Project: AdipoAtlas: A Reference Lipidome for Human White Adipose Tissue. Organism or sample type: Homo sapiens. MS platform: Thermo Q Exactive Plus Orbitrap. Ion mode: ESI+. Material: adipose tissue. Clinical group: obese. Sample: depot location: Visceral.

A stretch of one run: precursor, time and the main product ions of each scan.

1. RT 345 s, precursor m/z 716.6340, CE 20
   Ion m/z        int
   59.0501        100
   71.0945         89
   71.0988         29
   71.1015         14
   99.0812         14
  101.0602         81
  115.0756         15
  117.0915         59
  130.1596         14
  133.0862         20
  175.1328         25
  177.1121         14
  233.1753         20
  575.5031         66

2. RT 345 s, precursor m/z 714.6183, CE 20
   Ion m/z        int
   57.0344         18
   59.0501        100
   87.0448          7
   99.0810         11
  101.0966         10
  108.0862         10
  115.0760         20
  117.0915         44
  137.1066          8
  157.1220          5
  175.1333         34
  233.1749         26
  291.2165          7
  349.2584          8

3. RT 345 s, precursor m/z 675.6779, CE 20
   Ion m/z        int
   57.0345         14
   59.0501        100
   87.0448          8
   99.0812         10
  101.0967          9
  108.0860          9
  115.0760         21
  117.0914         65
  166.1279          8
  175.1333         33
  176.1368          7
  184.0738         46
  233.1749         20
  291.2154          6

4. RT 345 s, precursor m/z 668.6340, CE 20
   Ion m/z        int
   57.0345         15
   59.0501        100
   87.0447         12
   99.0811         11
  101.0971         12
  108.0865          8
  115.0759         18
  117.0914         61
  175.1334         32
  199.1331         18
  215.1287          8
  233.1753         26
  283.2632         77
  311.2943         72

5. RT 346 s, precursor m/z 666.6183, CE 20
   Ion m/z        int
   57.0345         14
   59.0501        100
   87.0448          6
   99.0809          6
  101.0967         10
  115.0760         14
  117.0914         62
  118.0954          6
  133.0865          6
  175.1330         35
  233.1750         19
  291.2158          7
  452.4087          6
  466.3882          8

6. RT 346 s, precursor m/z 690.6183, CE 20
   Ion m/z        int
   57.0344         15
   59.0501         78
   87.0448         13
  108.0864         10
  115.0758         19
  117.0914         48
  133.0862         11
  157.1230          9
  171.1380         10
  175.1327         29
  184.0735        100
  185.0764         12
  233.1740         20
  549.4886         19

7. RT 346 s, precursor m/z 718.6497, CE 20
   Ion m/z        int
   57.0345         17
   59.0501        100
   87.0448         11
   99.0810          9
  101.0966         10
  108.0862          9
  115.0758         19
  117.0914         48
  118.0948          5
  157.1225          7
  175.1331         30
  233.1750         24
  234.1780          5
  291.2165          7

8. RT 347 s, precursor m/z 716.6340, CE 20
   Ion m/z        int
   57.0344         16
   59.0501        100
   87.0448         13
   89.0604         18
  101.0601         69
  101.0962         13
  115.0756         17
  117.0915         59
  130.1591         17
  133.0863         18
  175.1332         30
  184.0744         12
  233.1750         24
  575.5042         56

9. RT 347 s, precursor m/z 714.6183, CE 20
   Ion m/z        int
   57.0345         15
   59.0501        100
   71.0966         47
   71.0997          8
   87.0448         12
   99.0810          9
  101.0967         12
  108.0861          8
  115.0760         22
  117.0915         53
  157.1229          8
  175.1331         31
  233.1750         29
  291.2183          6

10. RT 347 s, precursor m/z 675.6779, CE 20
   Ion m/z        int
   57.0344         15
   59.0501        100
   87.0447         10
   99.0812          9
  101.0969          8
  108.0863         10
  115.0755         22
  117.0914         76
  118.0946          8
  157.1225          8
  175.1331         35
  184.0735         45
  233.1752         33
  291.2172          8

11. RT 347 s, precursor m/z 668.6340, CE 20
   Ion m/z        int
   57.0344         23
   59.0501        100
   60.0565         12
   87.0447         14
  101.0969         11
  108.0862         11
  115.0757         21
  117.0914         64
  157.1226         12
  175.1326         34
  199.1327         22
  233.1749         32
  283.2635        100
  311.2945         95

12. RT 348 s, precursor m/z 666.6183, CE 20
   Ion m/z        int
   57.0346         10
   59.0501        100
   60.0534          7
   87.0447          9
   89.0605          5
   99.0808          5
  101.0967          7
  115.0758         12
  117.0914         63
  133.0863          6
  175.1327         30
  233.1752         15
  291.2178          6
  466.3908         12

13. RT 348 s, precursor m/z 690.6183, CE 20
   Ion m/z        int
   57.0345         13
   59.0501         75
   87.0447         16
   89.0603          7
  101.0967          8
  108.0863         10
  115.0755         16
  117.0914         51
  171.1378         14
  175.1334         26
  184.0735        100
  185.0766         11
  233.1750         20
  549.4897         14

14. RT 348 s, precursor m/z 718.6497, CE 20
   Ion m/z        int
   57.0345         19
   59.0501        100
   60.0535          5
   87.0447         11
   99.0811          9
  101.0966          9
  108.0862         11
  115.0758         21
  117.0914         52
  118.0948          5
  157.1225          7
  175.1331         31
  233.1750         23
  291.2173          7

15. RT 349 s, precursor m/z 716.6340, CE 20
   Ion m/z        int
   59.0501         93
   87.0446         11
   89.0602         21
  101.0602        100
  101.0969         12
  115.0755         24
  116.0833         12
  117.0913         72
  130.1594         23
  133.0862         29
  175.1331         26
  177.1123          9
  233.1746         20
  575.5056         78

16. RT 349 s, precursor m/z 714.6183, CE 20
   Ion m/z        int
   57.0345         22
   59.0501        100
   87.0448          9
   99.0808          8
  101.0605          7
  101.0966         10
  108.0862          7
  115.0759         22
  117.0914         43
  137.1067          5
  157.1223         10
  175.1331         33
  233.1748         21
  291.2158          7

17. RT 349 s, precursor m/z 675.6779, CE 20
   Ion m/z        int
   57.0345         15
   59.0501        100
   71.0963         57
   71.0996          8
   87.0449         12
   99.0811         11
  101.0967          8
  115.0758         18
  117.0914         59
  118.0947          9
  133.0864          6
  175.1334         31
  184.0736         36
  233.1750         21

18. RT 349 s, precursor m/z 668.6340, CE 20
   Ion m/z        int
   57.0345         11
   59.0501         91
   87.0444         15
  101.0968         17
  108.0863         10
  115.0757         17
  117.0914         59
  157.1230          9
  175.1333         33
  199.1330         19
  215.1281         10
  233.1754         23
  283.2637        100
  311.2946         92

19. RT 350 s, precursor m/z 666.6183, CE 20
   Ion m/z        int
   57.0345         15
   59.0501        100
   87.0448         11
   99.0812          8
  101.0966          9
  108.0859          8
  115.0758         14
  115.0873          7
  117.0915         67
  133.0862          6
  175.1329         36
  176.1369          9
  233.1757         12
  466.3893          8

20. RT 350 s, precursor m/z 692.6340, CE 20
   Ion m/z        int
   57.0344         14
   59.0501        100
   73.0293         28
   87.0447         42
   89.0601         19
  101.0963         11
  115.0758         14
  117.0913         46
  133.0864         24
  175.1332         37
  184.0732         37
  205.1075         18
  233.1738         18
  679.1757         12

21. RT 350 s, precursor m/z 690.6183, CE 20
   Ion m/z        int
   57.0343          9
   59.0501         89
   87.0448         11
  101.0967          8
  108.0863         10
  115.0756         21
  117.0916         51
  133.0863          7
  171.1382          7
  175.1328         26
  184.0734        100
  185.0770         17
  233.1754         22
  549.4902         16

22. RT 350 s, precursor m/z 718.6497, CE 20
   Ion m/z        int
   57.0345         19
   59.0501        100
   60.0534          6
   87.0448         12
   99.0810         10
  101.0967         11
  108.0863         11
  115.0758         20
  117.0914         50
  157.1225          7
  175.1331         32
  233.1749         22
  291.2170          8
  349.2585          5

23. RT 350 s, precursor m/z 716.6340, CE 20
   Ion m/z        int
   57.0346         13
   59.0501         82
   73.0292         14
   87.0448         11
   89.0604         18
  101.0602        100
  115.0760         15
  117.0914         53
  130.1592         19
  133.0863         22
  175.1327         32
  199.1247          9
  233.1751         15
  575.5023         84

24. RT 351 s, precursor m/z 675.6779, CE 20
   Ion m/z        int
   57.0345         15
   59.0501        100
   87.0448          8
   99.0811          8
  101.0966          8
  108.0862         10
  115.0759         20
  117.0914         68
  118.0948          9
  133.0864          6
  159.1383          7
  175.1331         35
  184.0736         36
  233.1750         27

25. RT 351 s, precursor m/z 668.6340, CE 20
   Ion m/z        int
   57.0346         19
   59.0501         64
   71.0962         85
   87.0451         13
  108.0862          9
  115.0758         21
  117.0916         45
  157.1225          9
  175.1335         27
  199.1335         13
  215.1277          9
  233.1751         14
  283.2632        100
  311.2951         72

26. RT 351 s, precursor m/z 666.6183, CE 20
   Ion m/z        int
   57.0345         10
   59.0501        100
   60.0535          6
   87.0448          9
  115.0760         13
  115.0873          7
  117.0914         60
  118.0951          6
  133.0863          6
  175.1332         24
  176.1369          6
  177.1125          6
  233.1749         22
  466.3906          9

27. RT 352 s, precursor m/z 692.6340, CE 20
   Ion m/z        int
   57.0345         25
   59.0501        100
   73.0292         60
   87.0448         35
   89.0605         18
  115.0758         19
  117.0915         53
  133.0865         35
  175.1334         36
  177.1131         16
  184.0737         47
  233.1753         22
  283.2614         21
  321.2444         17

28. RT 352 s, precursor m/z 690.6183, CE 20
   Ion m/z        int
   57.0345         22
   59.0501        100
   87.0447         12
  101.0967          8
  108.0864         10
  115.0758         15
  117.0915         57
  157.1227          8
  171.1384         16
  175.1326         37
  184.0735         93
  185.0765         14
  233.1753         23
  549.4853         21

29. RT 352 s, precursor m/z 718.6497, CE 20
   Ion m/z        int
   57.0345         18
   59.0501        100
   87.0448         12
   99.0810          8
  101.0967         10
  108.0863          8
  115.0758         19
  117.0914         50
  157.1226          8
  166.1274          5
  175.1332         31
  184.0740          5
  233.1750         26
  291.2170          9

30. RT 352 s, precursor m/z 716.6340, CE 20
   Ion m/z        int
   57.0344         20
   59.0502         95
   87.0446         14
   89.0602         22
  101.0602        100
  101.0967         11
  115.0757         19
  117.0914         60
  133.0859         29
  175.1327         36
  177.1123         14
  184.0731         11
  233.1751         26
  575.5040         87
